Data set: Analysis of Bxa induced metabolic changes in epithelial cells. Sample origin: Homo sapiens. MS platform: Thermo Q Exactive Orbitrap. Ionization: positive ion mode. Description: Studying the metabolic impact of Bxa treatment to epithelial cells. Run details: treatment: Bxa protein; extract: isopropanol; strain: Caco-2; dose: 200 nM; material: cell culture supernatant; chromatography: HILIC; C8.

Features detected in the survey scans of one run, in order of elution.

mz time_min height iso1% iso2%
579.233 7.53 1.9e4 - -
508.160 7.53 1.8e5 20 -
647.221 7.53 9.3e4 24 -
679.671 7.53 3.1e4 70 -
786.282 7.53 3.1e4 33 -
784.738 7.53 2.9e4 23 -
124.100 7.53 2.6e4 - -
647.722 7.53 2.0e4 108 -
575.130 7.54 8.0e4 - -
597.112 7.54 4.1e4 - -
719.233 7.54 2.3e4 - -
685.240 7.54 2.3e4 - -
309.162 7.55 9.6e4 11 -
513.124 7.55 4.0e4 - -
584.198 7.55 3.8e4 19 -
655.271 7.55 2.5e4 - -
649.703 7.55 2.1e4 54 -
516.210 7.55 3.4e4 - -
723.258 7.55 2.8e4 26 -
791.246 7.55 2.0e4 - -
606.344 7.55 1.8e4 - -
125.130 7.55 1.7e4 - -
445.137 7.56 5.7e4 11 -
652.185 7.56 3.4e4 27 -
306.075 7.56 1.8e5 9 -
377.149 7.56 7.0e4 14 -
238.088 7.56 4.8e4 - -
374.063 7.56 3.2e4 - -
581.111 7.56 2.5e4 - -
448.223 7.56 1.8e4 - -
442.051 7.57 3.7e4 9 -
510.038 7.57 2.3e4 - -
353.135 7.58 1.9e4 - -
86.096 7.58 1.4e5 - -
165.113 7.58 3.5e4 - -
134.117 7.58 2.5e4 - -
226.946 7.58 1.8e4 - -
148.097 7.59 3.9e4 - -
162.076 7.59 3.4e4 - -
192.061 7.59 2.2e4 - -
163.133 7.59 9.4e4 - -
260.186 7.60 1.1e5 12 -
770.851 7.60 8.6e4 - -
379.249 7.60 2.5e4 32 -
228.196 7.60 2.2e4 - -
567.893 7.60 2.0e4 41 -
431.918 7.61 3.8e4 - -
365.106 7.61 1.9e4 - -
546.354 7.62 4.8e4 33 -
250.178 7.62 4.3e4 - -
100.112 7.62 3.1e4 - -
399.251 7.62 2.9e4 31 -
140.068 7.62 2.5e4 - -
614.341 7.62 2.4e4 27 -
526.432 7.62 2.2e4 - -
124.087 7.62 2.1e4 - -
552.403 7.62 1.9e4 29 -
421.233 7.62 1.7e4 33 -
74.096 7.62 1.4e5 - -
202.078 7.62 3.3e4 - -
330.301 7.63 2.9e4 - -
83.060 7.63 2.4e4 - -
294.155 7.63 2.3e4 - -
570.458 7.63 1.8e4 - -
436.880 7.63 1.7e4 - -
634.877 7.63 1.5e5 - -
702.864 7.63 1.0e5 - -
164.930 7.63 4.5e4 - -
232.917 7.64 2.4e4 - -
540.890 7.64 1.9e4 - -
172.095 7.64 1.8e5 - -
158.027 7.64 8.1e4 8 -
566.455 7.64 2.8e4 26 -
482.406 7.64 2.4e4 - -
167.154 7.64 2.4e4 - -
300.905 7.64 1.8e4 - -
322.887 7.64 1.8e4 - -
316.321 7.65 1.3e5 - -
152.071 7.65 1.1e5 - -
242.926 7.65 1.0e5 - -
120.081 7.65 2.6e4 - -
142.948 7.65 2.5e4 - -
130.159 7.65 1.9e4 - -
152.118 7.65 1.7e4 - -
172.094 7.66 1.8e5 7 -
74.096 7.66 1.4e5 7 -
144.982 7.66 7.3e4 - -
544.339 7.66 2.9e4 35 -
166.086 7.66 7.0e4 - -
146.980 7.66 3.3e4 - -
438.206 7.66 2.8e4 23 -
438.379 7.66 2.2e4 - -
569.434 7.66 1.9e4 36 -
120.102 7.67 9.6e4 7 -
514.876 7.67 9.1e4 9 -
582.863 7.67 6.1e4 - -
650.850 7.67 4.8e4 - -
262.180 7.67 4.4e4 15 -
171.186 7.67 4.0e4 - -
718.838 7.67 3.8e4 - -
247.129 7.67 2.8e4 - -
133.105 7.67 2.5e4 - -
272.186 7.67 2.0e4 - -
786.825 7.67 1.9e4 - -
378.901 7.67 1.8e5 5 6
446.888 7.67 1.5e5 8 6
522.356 7.67 7.1e4 30 -
572.371 7.67 4.0e4 33 -
313.999 7.67 3.7e4 - -
300.004 7.67 3.7e4 - -
550.387 7.67 3.2e4 42 -
666.824 7.67 2.8e4 - -
148.060 7.67 2.2e4 - -
734.812 7.67 2.0e4 - -
190.912 7.68 1.4e5 - -
174.938 7.68 1.3e5 - -
462.862 7.68 1.2e5 8 18
310.913 7.68 1.2e5 4 6
530.849 7.68 7.7e4 - -
106.951 7.68 6.9e4 - -
178.024 7.68 4.7e4 - -
598.837 7.68 4.5e4 - -
180.904 7.68 2.5e4 - -
682.798 7.68 2.3e4 - -
394.875 7.68 1.6e5 5 14
546.823 7.68 6.2e4 - -
614.811 7.68 4.1e4 - -
329.973 7.68 2.3e4 - -
698.772 7.68 1.7e4 - -
766.759 7.68 1.7e4 - -
326.887 7.69 1.6e5 4 14
478.836 7.69 1.3e5 8 21
562.797 7.69 6.7e4 11 31
630.785 7.69 4.4e4 - -
156.042 7.69 4.2e4 - -
196.878 7.69 3.3e4 - -
480.345 7.69 3.2e4 24 -
714.746 7.69 2.4e4 - -
494.810 7.70 1.5e5 7 31
578.771 7.70 7.9e4 9 36
646.759 7.70 4.2e4 - -
730.720 7.70 2.4e4 - -
662.733 7.70 5.0e4 - -
570.356 7.70 3.0e4 33 -
568.340 7.70 2.9e4 39 -
746.694 7.70 2.3e4 - -
664.731 7.70 1.8e4 - -
594.745 7.71 8.3e4 9 45
193.998 7.71 6.1e4 - -
680.705 7.71 2.6e4 - -
762.668 7.71 2.6e4 - -
678.707 7.71 4.2e4 - -
567.863 7.71 4.0e4 12 30
694.681 7.71 3.1e4 - -
208.014 7.71 2.8e4 - -
278.870 7.71 2.4e4 - -
696.679 7.71 2.2e4 - -
778.642 7.71 1.7e4 - -
458.771 7.72 1.6e5 5 43
542.732 7.72 9.7e4 6 42
374.809 7.72 9.3e4 - -
610.719 7.72 7.7e4 7 46
252.046 7.72 5.3e4 13 -
667.798 7.72 4.4e4 - -
294.844 7.72 4.2e4 - -
501.874 7.72 3.5e4 - -
376.807 7.72 3.2e4 - -
626.693 7.72 3.1e4 - -
201.089 7.72 3.0e4 - -
651.824 7.72 2.5e4 - -
617.783 7.72 2.3e4 - -
628.691 7.72 2.0e4 - -
210.882 7.72 1.7e4 - -
515.849 7.72 1.5e5 10 35
599.811 7.72 8.6e4 10 47
531.823 7.72 8.3e4 8 42
212.852 7.72 4.7e4 - -
615.785 7.72 4.7e4 - -
606.296 7.72 4.0e4 34 -
683.772 7.72 3.7e4 - -
608.312 7.72 3.6e4 33 -
767.734 7.72 2.3e4 - -
751.759 7.72 2.2e4 - -
685.770 7.72 1.8e4 - -
669.797 7.72 1.8e4 - -
447.862 7.73 1.6e5 7 33
583.837 7.73 8.1e4 9 34
646.289 7.73 5.8e4 35 12
630.315 7.73 2.3e4 35 -
199.973 7.73 2.0e4 - -
415.914 7.74 1.5e5 9 21
499.875 7.74 1.3e5 10 -
520.915 7.74 6.9e4 12 39
588.902 7.74 6.0e4 13 42
672.863 7.74 3.5e4 - -
604.876 7.74 3.1e4 - -
174.896 7.74 2.0e4 - -
756.825 7.74 1.7e4 - -
436.953 7.74 1.6e5 9 26
504.941 7.74 1.4e5 10 25
